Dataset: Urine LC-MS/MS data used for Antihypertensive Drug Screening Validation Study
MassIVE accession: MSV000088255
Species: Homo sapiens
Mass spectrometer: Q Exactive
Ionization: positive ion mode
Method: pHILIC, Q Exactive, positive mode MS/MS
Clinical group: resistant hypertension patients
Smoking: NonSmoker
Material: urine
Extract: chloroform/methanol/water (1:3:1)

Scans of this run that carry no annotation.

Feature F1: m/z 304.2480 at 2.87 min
    Peak m/z      rel_int
     53.0025           66
     55.0546          119
     69.0698          740
     91.0539           44
    111.1171          999
    199.1702          127

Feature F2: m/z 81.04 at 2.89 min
    Peak m/z      rel_int
     53.9978          456
     54.0343          999

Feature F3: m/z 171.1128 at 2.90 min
    Peak m/z      rel_int
     55.0542           80
     57.0573           99
     72.0445          270
     84.0802          103
     89.0707          104
    108.0804           90
    125.1076          999
    171.1134          838

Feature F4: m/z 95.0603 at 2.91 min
    Peak m/z      rel_int
     53.9977          999
     54.0342          727
     95.0600          279

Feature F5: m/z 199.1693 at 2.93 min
    Peak m/z      rel_int
     53.0026           92
     55.0546          151
     69.0700          999
    111.1173          577
    158.1548           80

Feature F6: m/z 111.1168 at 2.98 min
    Peak m/z      rel_int
     53.0026           75
     55.0546          228
     69.0700          999
     83.0599           81

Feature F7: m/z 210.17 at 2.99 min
    Peak m/z      rel_int
     57.0336           43
     59.0494          999
    117.0904          300
    128.9543          274
    150.0671          156
    152.0071          219
    168.0759          238
    169.0330          147
    193.1451          136
    199.0860           41

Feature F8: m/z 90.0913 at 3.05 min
    Peak m/z      rel_int
     70.0654          102
     72.0809          999
     90.0911          565

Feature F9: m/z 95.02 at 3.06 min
    Peak m/z      rel_int
     53.9978          999
     54.0343          833

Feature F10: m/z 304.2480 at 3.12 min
    Peak m/z      rel_int
     53.0028           57
     55.0547          134
     69.0700          718
    111.1163          999
    199.1683          128

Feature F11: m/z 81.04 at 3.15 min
    Peak m/z      rel_int
     53.9977          328
     54.0343          999

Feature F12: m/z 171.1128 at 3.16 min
    Peak m/z      rel_int
     55.0543           75
     57.0573           93
     72.0446          206
     84.0810           85
     89.0707           93
    108.0805           85
    112.0758           81
    125.1078          999
    171.1135          734

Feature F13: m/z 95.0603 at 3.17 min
    Peak m/z      rel_int
     53.9977          999
     54.0343          776
     95.0600          215

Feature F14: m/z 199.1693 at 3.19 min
    Peak m/z      rel_int
     53.0026          100
     55.0547          134
     69.0699          999
    111.1174          877
    158.1548           91

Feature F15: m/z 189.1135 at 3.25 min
    Peak m/z      rel_int
     62.9818          174
     64.9273           80
     66.0340          483
    107.0602          999
    148.0864          403
    189.1121          701

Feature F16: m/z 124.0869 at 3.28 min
    Peak m/z      rel_int
     60.9448           22
     83.0599          135
    124.0866          999

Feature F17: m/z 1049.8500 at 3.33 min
    Peak m/z      rel_int
     89.0055          336
     91.0016          106
    115.0217          114
    143.0163          999
    144.0199          183
    145.0108          320
    161.0269           80
    329.2134          193
    330.2187          110
    331.2103          113

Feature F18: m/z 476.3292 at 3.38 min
    Peak m/z      rel_int
     55.0183           65
     57.0700          236
     91.0543           69
     95.0493          330
    143.0164          179
    235.0515          308
    291.1144           89
    347.1789          999
    403.2408          563
    459.3016           70

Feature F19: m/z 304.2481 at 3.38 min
    Peak m/z      rel_int
     53.0024           65
     55.0544          105
     69.0700          678
    111.1164          999
    199.1685          102

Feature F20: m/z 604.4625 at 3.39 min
    Peak m/z      rel_int
     55.0183          640
     89.0053          294
    115.0215          172
    143.0163          999
    370.3548           44

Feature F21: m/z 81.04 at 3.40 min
    Peak m/z      rel_int
     53.9978          435
     54.0343          999

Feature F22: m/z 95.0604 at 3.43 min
    Peak m/z      rel_int
     53.9978          999
     54.0343          901
     95.0600          129

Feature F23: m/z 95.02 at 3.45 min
    Peak m/z      rel_int
     53.9978          999
     54.0343          819

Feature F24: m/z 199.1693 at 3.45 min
    Peak m/z      rel_int
     53.0027           97
     55.0547          142
     69.0700          999
    111.1164          793
    158.1550           84

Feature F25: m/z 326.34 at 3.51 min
    Peak m/z      rel_int
     62.9293           82
     64.9274          194
     98.9839           47
    189.8821          701
    191.8784          247
    212.8981           55
    214.8949           47
    280.8088          433
    303.8263          189
    326.3423          999

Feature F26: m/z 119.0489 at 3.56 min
    Peak m/z      rel_int
     65.0386          330
     91.0543          999
     95.8954           49
    109.0656           55
    119.0497          533

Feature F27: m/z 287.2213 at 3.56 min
    Peak m/z      rel_int
     53.0027           86
     55.0543          160
     69.0700          859
     95.9872           42
    105.0702           52
    111.1174          999

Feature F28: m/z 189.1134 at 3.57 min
    Peak m/z      rel_int
     66.0340          424
     91.0543           66
    105.0702          156
    107.0603          999
    119.0498          162
    128.0617          100
    131.0860          177
    143.0862           89
    148.0868          502
    189.1126          749

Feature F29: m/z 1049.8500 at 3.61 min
    Peak m/z      rel_int
     89.0054          323
     91.0015          110
    115.0214          132
    143.0161          999
    144.0195          211
    145.0111          332
    161.0268           82
    329.2131          172
    330.2182          117
    331.2165           91

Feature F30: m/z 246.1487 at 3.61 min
    Peak m/z      rel_int
     94.0648          318
    111.0441          999
    146.0601          207
    158.0964           77
    186.0905          160
    204.1021          140
    246.1484          196

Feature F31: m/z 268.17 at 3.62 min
    Peak m/z      rel_int
     91.0542          136
     92.0570           92
     98.9838          999
    119.0496          247
    120.0525          290

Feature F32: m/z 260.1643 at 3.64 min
    Peak m/z      rel_int
     94.0648          535
    111.0442          999
    141.0544           92
    146.0598          169
    186.0933          105
    204.1026          113
    260.1623          156

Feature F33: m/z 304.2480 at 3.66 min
    Peak m/z      rel_int
     53.0027           73
     55.0547          139
     69.0699          834
    111.1173          999
    199.1683          125

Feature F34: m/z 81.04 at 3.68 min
    Peak m/z      rel_int
     53.9978          382
     54.0343          999
     55.0171           48

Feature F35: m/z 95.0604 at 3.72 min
    Peak m/z      rel_int
     53.9977          999
     54.0343          848
     95.0600          109

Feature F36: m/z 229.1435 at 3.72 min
    Peak m/z      rel_int
     55.0547          154
     83.0492          999
     95.0856           79
    103.0387           53
    113.0236           42
    113.0598           77
    141.0907          141
    151.0766           70
    229.1400           44

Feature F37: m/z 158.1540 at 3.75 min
    Peak m/z      rel_int
     53.0023           22
     57.0702          197
    102.0911          381
    158.1549          999

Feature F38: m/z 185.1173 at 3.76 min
    Peak m/z      rel_int
     57.0700          107
     83.0492          168
    111.0441          999
    111.0808           58
    113.0590          104
    125.0957           43

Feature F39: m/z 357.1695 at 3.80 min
    Peak m/z      rel_int
     65.0387          106
     91.0543          368
    119.0497          999

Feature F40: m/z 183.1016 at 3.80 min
    Peak m/z      rel_int
     91.0542          395
     95.0855          200
     98.9838          638
    105.0702          321
    111.0442          208
    119.0854          259
    123.0807          642
    137.0958          227
    147.0801          731
    165.0909          999

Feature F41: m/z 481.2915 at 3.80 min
    Peak m/z      rel_int
    152.0620          496
    153.0699          405
    178.0789          331
    180.0809          736
    190.0654          611
    205.0761          390
    207.0907          905
    235.0967          867
    291.1466          999
    306.1695          489

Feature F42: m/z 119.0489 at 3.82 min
    Peak m/z      rel_int
     65.0388          287
     91.0544          999
    117.0702           43
    119.0498          428

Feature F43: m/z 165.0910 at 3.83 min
    Peak m/z      rel_int
     66.0340          232
     91.0542          624
    105.0701          464
    107.0600          579
    119.0852          537
    123.0806          742
    124.0867          269
    147.0800          999
    148.0862          459
    165.0904          818

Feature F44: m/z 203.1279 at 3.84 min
    Peak m/z      rel_int
     57.0700           51
     59.0493          143
     83.0485           41
     87.0441          163
    101.0599          529
    111.0443          999
    185.1172           64

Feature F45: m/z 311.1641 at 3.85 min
    Peak m/z      rel_int
     65.0387          148
     91.0543          572
    105.0701          137
    119.0496          999
    131.0858          215
    141.0702           82
    142.0782          129
    157.1014          181
    175.1118          380

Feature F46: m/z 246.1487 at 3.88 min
    Peak m/z      rel_int
     94.0649          350
    111.0441          999
    111.0797           44
    146.0599          185
    158.0958           94
    186.0907          165
    204.1017          152
    246.1482          212

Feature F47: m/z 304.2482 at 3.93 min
    Peak m/z      rel_int
     53.0027           67
     55.0547          142
     69.0700          871
    111.1163          999
    199.1684          140

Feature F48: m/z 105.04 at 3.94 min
    Peak m/z      rel_int
     53.0389          347
     79.0538          999
     99.8517          156
    103.0546          427

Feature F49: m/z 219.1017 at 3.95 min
    Peak m/z      rel_int
     55.0547          117
     65.0387          114
     83.0492          347
     91.0543          534
    105.0692           41
    109.1012           50
    119.0497          999

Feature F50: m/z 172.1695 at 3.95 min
    Peak m/z      rel_int
     53.0026           15
     57.0701           95
     60.0444          170
     74.0964           14
    116.1068          238
    126.1104           11
    130.1586          170
    172.1693          999

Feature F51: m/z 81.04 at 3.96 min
    Peak m/z      rel_int
     53.9978          404
     54.0343          999

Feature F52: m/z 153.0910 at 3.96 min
    Peak m/z      rel_int
     55.0543           60
     67.0544           50
     91.0543          116
     93.0700          248
     95.0495          132
    110.0597           71
    111.0807          999
    153.0919          117

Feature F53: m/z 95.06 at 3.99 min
    Peak m/z      rel_int
     53.9978          999
     54.0343          699
     95.0601          141

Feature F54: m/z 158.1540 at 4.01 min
    Peak m/z      rel_int
     53.0026           25
     57.0703          165
    102.0910          291
    132.9505           14
    158.1549          999

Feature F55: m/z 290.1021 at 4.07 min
    Peak m/z      rel_int
    115.0541          999
    143.0487          245
    159.0453           50
    171.0433          113
    201.0557          896

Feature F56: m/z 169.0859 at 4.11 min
    Peak m/z      rel_int
     69.0334          346
     79.0544          106
     81.0698          191
     99.0801          127
    109.0644          428
    111.0441          999
    123.0805          418
    127.0749          566
    151.0749          175
    169.0869          631

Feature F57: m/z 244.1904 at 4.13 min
    Peak m/z      rel_int
     55.0546          269
     69.0699          112
     79.0544           92
     81.0695          192
     83.0858           74
     97.1010           68
    115.1315           95
    123.1169           69
    180.1753          108
    226.1811          999

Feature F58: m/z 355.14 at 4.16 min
    Peak m/z      rel_int
     65.0387          378
     67.0544          137
     91.0543          999
    124.0760          441
    139.0869          199
    141.1019          446
    155.0162          193
    167.0824          199
    295.1124          108
    338.1144          674

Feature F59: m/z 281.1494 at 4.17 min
    Peak m/z      rel_int
     80.0497           53
     84.0809          181
    106.0650           46
    134.0962          999
    148.1124          260
    175.1230           45
    176.1069          232
    197.1288           71
    239.1407          259
    253.1548          126

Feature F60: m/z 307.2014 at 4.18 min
    Peak m/z      rel_int
     55.0547          156
     83.0857          103
    107.0729          105
    108.0802          114
    122.0969          967
    126.0917           79
    164.1068          124
    182.1174          999
    247.1808          210
    307.2043           90
